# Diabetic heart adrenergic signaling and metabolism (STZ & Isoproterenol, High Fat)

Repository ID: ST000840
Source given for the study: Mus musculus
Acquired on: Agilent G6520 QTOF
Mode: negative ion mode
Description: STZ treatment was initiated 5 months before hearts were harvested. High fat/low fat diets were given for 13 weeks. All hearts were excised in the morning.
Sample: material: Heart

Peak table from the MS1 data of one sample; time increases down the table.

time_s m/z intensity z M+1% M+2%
1532 177.039 8.2e2 - - -
1532 711.941 7.7e2 - - -
1532 522.985 7.4e2 - - -
1533 436.970 8.2e2 - - -
1533 208.071 7.3e2 - - -
1534 350.858 1.5e3 - - -
1534 191.022 9.6e2 - - -
1534 503.277 8.6e2 - - -
1535 461.271 1.0e3 - - -
1535 372.539 8.8e2 - - -
1535 265.006 8.0e2 - - -
1536 311.911 1.5e3 - - -
1536 535.810 1.0e3 - - -
1536 476.841 8.8e2 - - -
1536 782.036 7.9e2 - - -
1536 1040.039 7.6e2 - - -
1536 265.010 7.6e2 - - -
1537 134.048 8.2e2 - - -
1537 254.957 7.8e2 - - -
1538 788.050 1.4e3 - - -
1538 247.050 1.2e3 - - -
1538 549.951 9.6e2 - - -
1538 489.274 9.3e2 - - -
1538 638.785 7.0e2 1 49 -
1539 1005.010 7.0e2 - - -
1540 191.019 1.1e3 - - -
1540 565.951 8.5e2 - - -
1540 316.883 7.9e2 - - -
1541 158.927 8.3e2 - - -
1541 473.845 7.6e2 - - -
1541 152.938 7.3e2 - - -
1542 273.884 1.0e3 - - -
1542 449.293 8.8e2 - - -
1542 138.942 8.7e2 - - -
1542 356.997 7.4e2 - - -
1544 276.936 1.0e3 - - -
1544 313.908 9.4e2 - - -
1546 543.957 1.2e3 - - -
1546 273.886 1.1e3 - - -
1546 116.929 8.8e2 - - -
1546 500.846 8.7e2 - - -
1546 197.959 7.4e2 - - -
1546 216.917 7.3e2 - - -
1546 188.941 7.1e2 - - -
1546 318.149 6.9e2 - - -
1548 463.270 7.3e2 - - -
1549 318.890 1.4e3 - - -
1552 176.924 1.2e3 - - -
1552 192.070 8.3e2 - - -
1553 370.869 1.4e3 - - -
1553 290.907 9.1e2 - - -
1554 311.909 1.5e3 - - -
1555 489.279 9.4e2 - - -
1555 253.022 7.0e2 - - -
1556 289.911 1.1e3 - - -
1559 254.960 9.4e2 - - -
1559 208.074 8.3e2 - - -
1559 283.263 7.9e2 - - -
1559 176.983 7.0e2 - - -
1560 441.872 6.9e2 - - -
1561 358.883 9.1e2 - - -
1561 290.906 8.2e2 - - -
1561 476.840 7.9e2 - - -
1561 959.966 7.1e2 - - -
1561 394.860 6.9e2 - - -
1562 380.905 1.2e3 - - -
1562 264.011 7.8e2 - - -
1562 208.071 7.1e2 - - -
1563 316.886 9.2e2 - - -
1565 518.852 1.1e3 - - -
1565 489.274 8.9e2 - - -
1566 247.046 1.2e3 - - -
1566 332.911 1.0e3 - - -
1566 197.961 7.0e2 - - -
1567 233.045 1.5e3 - - -
1567 439.879 1.0e3 - - -
1568 313.910 1.1e3 - - -
1568 365.893 9.1e2 - - -
1568 138.940 9.1e2 - - -
1569 230.917 1.2e3 - - -
1570 503.274 9.2e2 - - -
1570 253.021 8.6e2 - - -
1572 276.934 1.1e3 - - -
1572 711.941 6.9e2 - - -
1573 177.043 7.6e2 - - -
1574 442.870 9.7e2 - - -
1574 1040.036 8.3e2 - - -
1575 275.108 1.3e3 - - -
1575 332.912 8.7e2 - - -
1575 146.029 8.3e2 - - -
1576 418.243 7.2e2 - - -
1577 211.077 7.1e2 - - -
1578 208.072 1.0e3 - - -
1578 176.923 8.6e2 - - -
1578 459.307 8.2e2 - - -
1579 318.152 8.1e2 - - -
1580 247.048 1.3e3 - - -
1580 290.909 1.0e3 - - -
1580 254.961 8.1e2 - - -
1581 297.826 7.0e2 - - -
1582 470.253 1.0e3 - - -
1582 408.277 8.5e2 - - -
1582 208.075 8.4e2 - - -
1582 474.849 7.6e2 - - -
1582 215.915 6.8e2 - - -
1583 488.274 1.5e3 - - -
1583 361.193 1.1e3 - - -
1583 959.972 6.9e2 - - -
1584 566.317 9.0e2 - - -
1585 574.310 1.6e3 - - -
1585 486.255 1.4e3 - - -
1585 664.334 1.4e3 - - -
1585 418.240 1.1e3 - - -
1585 533.299 8.0e2 - - -
1586 575.312 1.1e3 - - -
1586 472.258 1.1e3 - - -
1586 327.023 1.0e3 - - -
1586 445.253 9.5e2 - - -
1586 563.318 7.9e2 - - -
1587 681.348 1.4e3 - - -
1587 707.365 1.3e3 1 63 -
1587 338.895 1.1e3 - - -
1587 576.301 1.0e3 - - -
1587 516.293 9.9e2 - - -
1587 177.040 9.5e2 - - -
1587 313.913 8.7e2 - - -
1587 733.368 8.5e2 - - -
1587 595.302 8.2e2 - - -
1587 406.249 7.6e2 - - -
1587 577.304 7.6e2 - - -
1587 596.310 6.9e2 - - -
1587 512.269 6.9e2 - - -
1588 592.327 1.4e3 - - -
1588 695.355 1.4e3 - - -
1588 606.336 1.3e3 - - -
1588 620.336 1.3e3 - - -
1588 626.340 1.2e3 - - -
1588 644.349 1.2e3 - - -
1588 677.360 1.2e3 - - -
1588 590.331 1.2e3 - - -
1588 588.315 1.0e3 - - -
1588 694.355 9.9e2 - - -
1588 632.327 9.6e2 - - -
1588 546.307 8.7e2 - - -
1588 521.294 8.3e2 - - -
1589 402.196 1.5e3 - - -
1589 651.362 1.3e3 - - -
1589 623.354 1.2e3 - - -
1589 723.360 1.2e3 - - -
1589 680.347 1.1e3 - - -
1589 622.337 1.1e3 - - -
1589 545.294 1.1e3 - - -
1589 548.295 1.1e3 - - -
1589 601.313 1.0e3 - - -
1589 799.414 1.0e3 - - -
1589 640.339 9.9e2 - - -
1589 782.414 9.5e2 - - -
1589 648.335 9.3e2 - - -
1589 706.375 8.9e2 - - -
1589 586.307 8.8e2 - - -
1589 563.327 8.7e2 - - -
1589 559.300 7.9e2 - - -
1589 542.286 7.0e2 - - -
1590 689.362 1.5e3 - - -
1590 662.357 1.4e3 - - -
1590 703.370 1.4e3 - - -
1590 564.338 1.3e3 - - -
1590 500.275 1.2e3 - - -
1590 490.285 1.2e3 - - -
1590 504.299 1.1e3 - - -
1590 765.397 1.1e3 - - -
1590 653.350 1.1e3 - - -
1590 627.335 1.1e3 - - -
1590 781.417 1.0e3 - - -
1590 499.275 1.0e3 - - -
1590 628.323 1.0e3 - - -
1590 678.360 1.0e3 - - -
1590 642.328 9.5e2 - - -
1590 604.324 9.1e2 - - -
1590 599.316 9.0e2 - - -
1590 624.339 9.0e2 - - -
1590 587.299 8.4e2 - - -
1590 602.318 7.9e2 - - -
1590 403.198 7.3e2 - - -
1591 592.335 1.5e3 - - -
1591 619.340 1.4e3 - - -
1591 681.360 1.4e3 - - -
1591 621.349 1.4e3 - - -
1591 647.357 1.4e3 - - -
1591 771.391 1.2e3 - - -
1591 631.334 1.2e3 - - -
1591 260.923 1.2e3 - - -
1591 721.365 1.1e3 - - -
1591 690.358 1.1e3 - - -
1591 660.357 1.1e3 - - -
1591 724.359 1.1e3 - - -
1591 855.439 1.1e3 - - -
1591 652.350 1.1e3 - - -
1591 686.366 1.0e3 - - -
1591 704.382 1.0e3 - - -
1591 547.307 9.9e2 - - -
1591 646.347 9.7e2 - - -
1591 786.399 9.5e2 - - -
1591 744.388 9.3e2 - - -
1591 798.418 9.0e2 - - -
1591 514.282 9.0e2 - - -
1591 654.331 8.8e2 - - -
1591 670.339 8.2e2 - - -
1591 562.287 7.7e2 - - -
1591 841.424 7.6e2 - - -
1591 523.272 7.4e2 - - -
1591 539.294 7.4e2 - - -
1592 809.432 1.5e3 - - -
1592 655.352 1.4e3 - - -
1592 728.369 1.4e3 - - -
1592 736.366 1.4e3 - - -
1592 687.364 1.4e3 - - -
1592 582.355 1.3e3 - - -
1592 339.036 1.3e3 - - -
1592 593.336 1.3e3 - - -
1592 723.372 1.3e3 - - -
1592 730.377 1.2e3 - - -
1592 633.363 1.2e3 - - -
1592 666.333 1.2e3 - - -
1592 714.353 1.2e3 - - -
1592 610.334 1.1e3 - - -
1592 470.258 1.1e3 - - -
1592 726.365 1.1e3 - - -
1592 667.343 1.0e3 - - -
1592 629.343 1.0e3 - - -
1592 587.314 9.9e2 - - -
1592 839.416 9.9e2 - - -
1592 676.351 9.8e2 - - -
1592 732.387 9.2e2 - - -
1592 579.327 9.2e2 - - -
1592 391.241 9.0e2 - - -
1592 613.317 9.0e2 - - -
1592 821.400 8.4e2 - - -
1592 304.170 8.1e2 - - -
1592 843.424 8.0e2 - - -
1592 615.337 7.2e2 - - -
1593 741.374 1.5e3 1 66 75
1593 767.375 1.5e3 - - -
1593 710.346 1.5e3 - - -
1593 659.351 1.4e3 - - -
1593 657.348 1.4e3 - - -
1593 783.408 1.4e3 1 80 75
1593 583.327 1.2e3 - - -
1593 174.063 1.2e3 - - -
1593 625.343 1.2e3 - - -
1593 837.425 1.1e3 - - -
1593 705.361 1.1e3 - - -
1593 745.381 1.1e3 - - -
1593 779.393 1.1e3 - - -
1593 747.385 1.1e3 - - -
1593 726.377 1.0e3 - - -
1593 192.072 1.0e3 - - -
1593 768.390 1.0e3 - - -
1593 641.338 9.7e2 - - -
1593 706.360 9.3e2 - - -
1593 627.349 9.2e2 - - -
1593 573.325 9.1e2 - - -
1593 814.393 8.9e2 - - -
1593 802.384 8.8e2 - - -
1593 688.357 8.7e2 - - -
1593 772.383 8.6e2 - - -
1593 138.941 8.3e2 - - -
1593 708.352 8.3e2 - - -
1593 787.383 7.9e2 - - -
1593 173.080 7.6e2 - - -
1593 863.428 7.2e2 - - -
1593 612.322 7.1e2 - - -
1594 460.289 1.5e3 - - -
1594 739.370 1.5e3 - - -
1594 811.422 1.5e3 - - -
1594 731.363 1.3e3 - - -
1594 685.353 1.3e3 - - -
1594 738.366 1.3e3 - - -
1594 873.452 1.3e3 - - -
1594 855.427 1.3e3 1 59 89
1594 600.330 1.2e3 - - -
1594 589.353 1.1e3 - - -
1594 813.410 1.1e3 - - -
1594 695.346 1.1e3 - - -
1594 759.381 1.0e3 1 64 -
1594 871.441 1.0e3 1 74 -
1594 797.396 9.6e2 - - -
1594 865.438 9.2e2 - - -
1594 549.295 9.1e2 - - -
1594 835.413 8.7e2 - - -
1594 886.442 7.7e2 1 83 -
1594 550.133 7.3e2 - - -
1594 877.430 7.0e2 - - -
1594 846.416 6.9e2 - - -
1595 717.382 1.4e3 1 71 -
1595 448.270 1.4e3 - - -
1595 669.361 1.4e3 - - -
1595 658.346 1.2e3 - - -
1595 751.365 1.2e3 - - -
1595 743.389 1.2e3 - - -
1595 785.384 1.1e3 - - -
1595 639.333 1.1e3 - - -
1595 827.421 9.7e2 1 80 108
1595 901.452 9.4e2 1 64 95
1595 810.410 9.2e2 - - -
1595 799.404 9.1e2 1 75 110
1595 773.401 8.1e2 - - -
1595 921.437 8.1e2 - - -
1595 430.250 7.5e2 - - -
1596 636.358 1.5e3 - - -
1596 769.377 1.4e3 - - -
1596 847.423 1.3e3 1 69 -
1596 490.294 1.3e3 - - -
1596 875.437 1.2e3 - - -
1596 693.358 1.1e3 - - -
1596 859.413 1.1e3 1 79 73
1596 831.406 9.6e2 - - -
1596 817.412 9.5e2 1 76 -
1596 851.403 8.1e2 - - -
1596 808.401 7.7e2 - - -
1596 963.451 7.6e2 - - -
1596 824.404 7.3e2 - - -
1596 820.403 7.3e2 - - -
1596 840.402 7.3e2 - - -
1596 734.367 7.2e2 - - -
1596 816.411 6.8e2 - - -
1597 789.363 1.5e3 - - -
1597 793.399 1.5e3 1 69 -
1597 608.381 1.4e3 - - -
1597 676.362 1.3e3 - - -
1597 289.911 1.3e3 - - -
1597 883.429 1.2e3 - - -
1597 679.360 1.2e3 - - -
1597 474.286 1.1e3 - - -
1597 795.386 1.1e3 - - -
1597 831.395 1.0e3 1 81 -
1597 812.401 9.9e2 - - -
1597 911.442 9.4e2 - - -
1597 853.430 9.3e2 - - -
1597 566.317 9.2e2 - - -
1597 692.343 9.1e2 - - -
1597 583.345 9.1e2 - - -
1597 867.419 8.4e2 - - -
1597 815.390 8.4e2 - - -
1597 748.367 7.9e2 - - -
1597 891.435 7.9e2 - - -
1597 871.425 7.9e2 - - -
1597 780.395 7.8e2 - - -
1597 558.324 7.2e2 - - -
1597 611.335 7.1e2 - - -
1597 341.033 7.0e2 - - -
1598 807.374 1.5e3 - - -
1598 811.412 1.4e3 - - -
1598 274.057 1.3e3 - - -
1598 418.244 1.2e3 - - -
1598 909.441 1.2e3 - - -
1598 609.358 1.2e3 - - -
1598 749.355 1.1e3 - - -
1598 444.248 1.1e3 - - -
1598 893.430 1.0e3 - - -
1598 805.363 1.0e3 - - -
1598 492.314 7.6e2 - - -
1598 209.069 7.6e2 - - -
1598 527.296 7.3e2 - - -
1598 520.297 7.2e2 - - -
1598 511.301 7.1e2 - - -
1598 1122.018 7.0e2 - - -
1599 735.374 1.6e3 - - -
1599 462.283 1.5e3 - - -
1599 450.304 1.4e3 - - -
1599 477.282 1.4e3 - - -
1599 582.368 1.3e3 - - -
1599 754.385 1.3e3 - - -
1599 565.315 1.2e3 - - -
1599 601.330 1.2e3 - - -
1599 662.375 1.1e3 - - -
1599 330.928 1.1e3 - - -
1599 742.397 1.0e3 - - -
1599 748.355 1.0e3 - - -
1599 941.448 9.0e2 - - -
1599 967.450 8.6e2 - - -
1599 653.366 8.1e2 - - -
1599 776.371 7.9e2 - - -
1599 745.372 7.9e2 - - -
1599 823.402 7.7e2 - - -
1599 904.417 6.9e2 - - -
1600 311.910 1.0e3 - - -
1600 939.443 1.0e3 - - -
1600 837.405 1.0e3 - - -
1600 499.284 1.0e3 - - -
1600 639.343 9.7e2 - - -
1600 364.240 9.7e2 - - -
1600 821.376 9.6e2 - - -
1600 544.303 8.6e2 - - -
1600 777.363 8.5e2 - - -
1600 677.344 8.3e2 - - -
1600 603.342 8.0e2 - - -
1600 965.455 8.0e2 - - -
1600 851.414 7.3e2 - - -
1600 836.414 7.3e2 - - -
